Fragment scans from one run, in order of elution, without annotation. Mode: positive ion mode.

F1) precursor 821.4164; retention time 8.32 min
685.4372 (100), 686.4408 (44), 687.4426 (12), 158.1272 (9), 782.2921 (7), 782.5387 (6), 782.7935 (5), 819.0696 (4), 819.3110 (3), 782.0364 (3), 818.8174 (3), 767.7809 (2), 493.3251 (2), 804.3036 (2), 670.4544 (2), 435.2762 (2), 728.9988 (2), 768.2750 (2), 703.4512 (2), 767.5317 (2), 688.4520 (1), 807.8056 (1)

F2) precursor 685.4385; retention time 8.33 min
685.4380 (100)

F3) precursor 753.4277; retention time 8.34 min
685.4377 (100), 686.4406 (47), 687.4415 (11), 88.0758 (9), 688.4471 (2), 703.4513 (1)

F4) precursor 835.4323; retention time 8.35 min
685.4384 (100), 686.4416 (45), 687.4451 (11), 688.4473 (2), 104.9597 (2), 797.0500 (2), 793.3068 (1), 796.5516 (1), 833.3270 (1), 793.5461 (1), 782.2909 (1), 782.5339 (1), 175.0087 (1), 796.8043 (1), 768.0359 (1), 767.7843 (1), 176.9885 (1), 703.4545 (1), 172.9558 (1)

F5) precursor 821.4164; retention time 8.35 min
685.4380 (100), 686.4405 (42), 687.4450 (12), 158.1278 (7), 782.2870 (5), 782.5444 (5), 818.8126 (4), 819.0699 (3), 818.5568 (3), 767.7767 (2), 767.5288 (2), 782.7884 (2), 768.2786 (2), 804.3137 (2), 612.4161 (2), 583.3933 (2), 782.0455 (2), 807.8073 (2), 688.4438 (2), 819.5699 (2), 551.7017 (2), 512.6741 (2)

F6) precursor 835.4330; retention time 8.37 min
685.4385 (100), 686.4422 (46), 687.4485 (11), 176.0402 (1), 796.8030 (1), 797.0548 (1), 833.5686 (1), 688.4468 (1), 703.4514 (1), 175.0092 (1), 833.3270 (1), 797.5480 (1)

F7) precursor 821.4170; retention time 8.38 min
685.4393 (100), 686.4408 (50), 687.4442 (10), 158.1277 (5), 782.2870 (3), 782.5457 (3), 782.0427 (3), 819.3159 (3), 818.8175 (2), 782.7968 (2), 819.0730 (2), 688.4510 (1), 804.8073 (1), 496.3277 (1), 703.4484 (1), 493.3280 (1), 670.4654 (1), 768.0266 (1), 818.5482 (1), 726.4678 (1), 583.3962 (1), 767.7791 (1)

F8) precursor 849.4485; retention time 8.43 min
685.4393 (100), 686.4421 (44), 687.4459 (13), 826.0754 (6), 826.5644 (4), 104.9588 (4), 186.9717 (3), 825.8234 (3), 688.4511 (3), 703.4529 (2), 826.3160 (2), 837.0895 (2), 825.5809 (2), 847.5781 (1), 804.3049 (1), 807.7996 (1), 768.0294 (1), 830.0734 (1), 782.5448 (1), 797.0413 (1), 767.7784 (1), 826.8383 (1)

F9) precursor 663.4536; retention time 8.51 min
495.2595 (100), 496.2645 (57), 439.1951 (51), 551.3267 (40), 552.3279 (30), 607.3918 (28), 383.1316 (18), 663.4548 (15), 440.2039 (15), 186.9736 (10), 214.9461 (9), 519.2493 (8), 176.0423 (8), 172.9566 (7), 608.3870 (6), 661.3582 (6), 240.9482 (6), 158.9380 (5)

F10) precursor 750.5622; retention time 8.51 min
685.4376 (100), 686.4395 (33), 88.0751 (12), 687.4432 (7), 726.4735 (1), 703.4429 (1), 519.2601 (1)

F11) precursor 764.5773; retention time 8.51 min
685.4379 (100), 686.4395 (39), 102.0935 (31), 101.0370 (11), 687.4473 (8), 554.3722 (6), 525.3456 (5), 438.2828 (3), 103.0967 (3), 612.4157 (3), 670.4581 (3), 757.5327 (3), 670.9514 (3), 512.6699 (3), 583.3926 (2), 641.4370 (2), 380.2388 (2), 473.9753 (2), 546.0346 (2), 621.4146 (2), 737.5099 (2), 758.5256 (2)

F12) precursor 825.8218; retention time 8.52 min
825.8205 (100), 686.4404 (31), 782.5389 (12), 782.2874 (12), 782.0377 (8), 687.4465 (8), 782.7937 (7), 767.7834 (5), 685.4395 (4), 768.0286 (4), 473.9762 (3), 767.5201 (3), 783.0363 (3), 380.2331 (3), 554.3674 (3), 815.5616 (3), 811.3104 (3), 496.3275 (2), 493.6535 (2), 807.8052 (2), 467.2993 (2), 493.3188 (2)

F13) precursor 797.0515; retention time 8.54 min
782.5417 (100), 797.0540 (99), 782.2888 (80), 793.7961 (72), 793.5474 (55), 782.7886 (50), 782.0402 (46), 793.2996 (39), 767.5261 (23), 767.7695 (22), 783.0336 (22), 794.0501 (21), 793.0428 (15), 778.7807 (14), 783.2922 (13), 794.5486 (13), 473.9715 (13), 779.0349 (12), 795.5218 (11), 794.2986 (10), 607.3947 (10), 415.9295 (10)

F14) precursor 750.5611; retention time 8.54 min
685.4377 (100), 686.4406 (27), 88.0754 (12), 687.4415 (5), 186.9711 (3), 519.2576 (2), 703.4503 (2), 240.9464 (1), 214.9449 (1), 172.9561 (1), 551.3238 (1), 686.2645 (1), 726.4839 (1), 254.9588 (1), 176.9933 (1), 704.4610 (1)

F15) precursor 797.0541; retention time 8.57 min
797.0541 (100), 782.2924 (98), 782.5396 (82), 793.2997 (76), 793.5463 (65), 782.7874 (54), 783.0412 (49), 782.0438 (45), 793.8035 (41), 794.0462 (21), 795.5442 (18), 793.0460 (18), 767.7856 (16), 768.0334 (15), 473.9744 (14), 783.2975 (12), 176.0432 (12), 779.0430 (11), 493.3224 (11), 641.4423 (10), 532.3524 (10), 137.0775 (10)

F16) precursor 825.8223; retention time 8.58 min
825.8224 (100), 686.4412 (15), 782.2916 (11), 782.5385 (10), 782.7905 (9), 782.0404 (7), 768.0313 (4), 767.7822 (4), 767.5286 (4), 493.3243 (3), 380.2355 (3), 687.4426 (3), 473.9782 (3), 811.3171 (3), 768.2869 (3), 783.0465 (3), 699.4800 (3), 438.2791 (3), 474.3082 (3), 808.0572 (3), 685.4360 (3), 409.2587 (3)

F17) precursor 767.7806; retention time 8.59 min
767.7802 (100), 685.4377 (47), 102.0938 (16), 686.4396 (16), 415.9276 (5), 438.2818 (4), 687.4515 (4), 380.2341 (4), 554.3691 (3), 396.9163 (3), 728.4963 (3), 496.3298 (3), 583.3907 (3), 254.9669 (3), 435.2792 (3), 467.3099 (3), 532.0132 (3), 612.4023 (3), 467.9734 (3), 351.2130 (3), 641.4386 (2), 493.3294 (2)

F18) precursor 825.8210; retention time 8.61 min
825.8201 (100), 686.4388 (12), 782.5408 (11), 782.2885 (9), 782.7911 (8), 782.0369 (5), 493.3217 (4), 685.4333 (4), 728.4969 (3), 768.0317 (3), 415.9299 (3), 822.5606 (3), 687.4396 (3), 783.0388 (3), 808.0565 (3), 473.9772 (3), 670.4550 (3), 767.7859 (3), 554.3694 (3), 786.5413 (3), 474.3059 (3), 454.9610 (3)

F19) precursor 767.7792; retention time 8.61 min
767.7772 (100), 685.4348 (43), 102.0938 (15), 686.4388 (14), 687.4418 (7), 525.3459 (5), 612.4083 (5), 467.3062 (4), 670.9637 (4), 415.9294 (3), 409.2567 (3), 435.2771 (3), 117.0603 (3), 104.9575 (3), 454.9586 (3), 380.2387 (3), 496.3241 (3), 699.4880 (3), 429.2676 (3), 513.3384 (2), 474.3047 (2), 513.0016 (2)

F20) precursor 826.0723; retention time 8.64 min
826.0710 (100), 782.2893 (11), 686.4412 (9), 782.5367 (9), 782.7932 (8), 782.0381 (7), 768.0292 (6), 687.4384 (5), 768.2777 (3), 811.5602 (3), 808.0585 (3), 822.5637 (3), 380.2316 (3), 767.7806 (3), 473.9711 (3), 807.8076 (3), 670.4561 (3), 783.0412 (3), 641.4393 (2), 767.5199 (2), 409.2625 (2), 641.9291 (2)

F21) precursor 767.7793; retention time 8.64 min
767.7786 (100), 685.4340 (41), 686.4407 (15), 102.0939 (11), 641.9312 (5), 415.9314 (5), 438.2779 (5), 583.3863 (5), 687.4469 (4), 757.5225 (4), 435.2783 (4), 554.3762 (4), 454.9573 (3), 493.3222 (3), 525.3473 (3), 670.9568 (3), 447.2870 (3), 409.7600 (3), 532.3489 (3), 753.3092 (3), 496.8275 (3), 525.8422 (3)

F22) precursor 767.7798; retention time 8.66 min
767.7781 (100), 685.4362 (41), 686.4406 (19), 102.0939 (12), 380.2350 (5), 612.9172 (5), 728.5012 (5), 612.4135 (5), 687.4521 (4), 641.9311 (4), 554.3671 (4), 583.3958 (3), 670.4550 (3), 496.3234 (3), 525.3467 (3), 532.3516 (3), 641.4374 (3), 389.2502 (3), 753.5189 (3), 757.5310 (3), 467.2986 (2), 474.3069 (2)

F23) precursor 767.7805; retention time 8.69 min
767.7788 (100), 685.4379 (35), 102.0933 (15), 686.4396 (13), 409.2590 (4), 612.4118 (4), 496.3300 (4), 474.3058 (4), 687.4426 (3), 699.4782 (3), 467.2967 (3), 583.3916 (3), 641.4335 (3), 104.9580 (3), 765.4225 (3), 415.9317 (3), 512.6744 (3), 728.4935 (3), 416.2620 (3), 765.5269 (3), 493.3184 (2), 371.2328 (2)

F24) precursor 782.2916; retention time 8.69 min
782.2890 (100), 768.0295 (28), 767.7803 (27), 768.2820 (23), 767.5253 (18), 768.5325 (14), 779.2902 (6), 778.7825 (6), 779.5220 (5), 116.1113 (5), 768.7874 (5), 779.0328 (4), 380.2330 (4), 780.1268 (4), 612.4196 (4), 409.2593 (3), 415.9298 (3), 254.9645 (3), 454.9538 (3), 435.2816 (3), 778.5292 (3), 670.9534 (3)

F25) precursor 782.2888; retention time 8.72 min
782.2869 (100), 767.7769 (32), 768.0266 (30), 767.5300 (19), 768.2789 (17), 768.5305 (9), 116.1110 (8), 779.5292 (8), 778.7889 (7), 779.0283 (7), 409.2626 (6), 779.3216 (6), 554.3680 (5), 779.2880 (5), 496.3254 (4), 768.7767 (4), 779.7232 (4), 779.9280 (4), 380.2377 (3), 779.1257 (3), 728.9933 (3), 532.0234 (3)

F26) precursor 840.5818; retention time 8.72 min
840.5837 (100), 825.8211 (73), 826.0715 (61), 826.3231 (52), 825.5718 (47), 826.5738 (23), 836.8278 (22), 837.3293 (19), 837.0782 (19), 826.8248 (13), 782.5436 (12), 687.4506 (12), 796.7993 (11), 797.0557 (10), 796.5497 (9), 837.5775 (8), 782.2924 (8), 836.5795 (6), 838.0810 (6), 686.4351 (6), 804.3013 (5), 782.0413 (5)

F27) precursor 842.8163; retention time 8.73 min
840.5800 (100), 840.3304 (99), 840.8325 (75), 826.0732 (52), 825.8231 (51), 840.0823 (45), 841.0813 (43), 826.3209 (43), 825.5707 (42), 826.5715 (23), 826.8198 (11), 796.8002 (8), 782.2833 (7), 797.0530 (6), 839.8311 (6), 797.2941 (5), 797.5540 (5), 804.3038 (5), 782.5344 (5), 767.7745 (4), 796.5514 (4), 804.5450 (4)

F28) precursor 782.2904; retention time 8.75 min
782.2891 (100), 767.7836 (28), 767.5252 (19), 768.0315 (19), 768.2759 (17), 768.5229 (12), 779.5344 (9), 779.0341 (7), 116.1109 (7), 778.7905 (6), 779.7250 (5), 779.2803 (4), 757.5133 (4), 118.0917 (4), 779.9326 (4), 351.2152 (4), 768.7827 (4), 473.9763 (3), 612.4159 (3), 551.3657 (3), 409.2562 (3), 554.3688 (3)

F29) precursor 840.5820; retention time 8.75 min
840.5828 (100), 825.8232 (84), 826.0715 (64), 825.5681 (52), 826.3223 (51), 826.5733 (37), 836.8288 (25), 837.0801 (22), 837.3328 (19), 796.7974 (16), 797.0481 (14), 826.8264 (13), 837.5820 (12), 782.2855 (12), 837.8328 (9), 687.4393 (8), 782.0413 (8), 782.5455 (7), 797.3051 (7), 767.7789 (6), 768.0233 (6), 728.4954 (6)

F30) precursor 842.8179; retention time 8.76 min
840.5832 (100), 840.3328 (85), 840.8326 (63), 825.8217 (54), 826.0718 (54), 841.0834 (44), 840.0797 (40), 825.5715 (34), 826.3237 (34), 826.5707 (24), 826.8214 (12), 796.7983 (9), 782.5383 (7), 797.3036 (6), 782.2883 (5), 797.5585 (4), 839.8306 (4), 797.0490 (4), 782.0396 (4), 768.0289 (4), 827.0714 (4), 768.2669 (3)

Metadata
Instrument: impact HD
Sample: run type: pooled QC
Project: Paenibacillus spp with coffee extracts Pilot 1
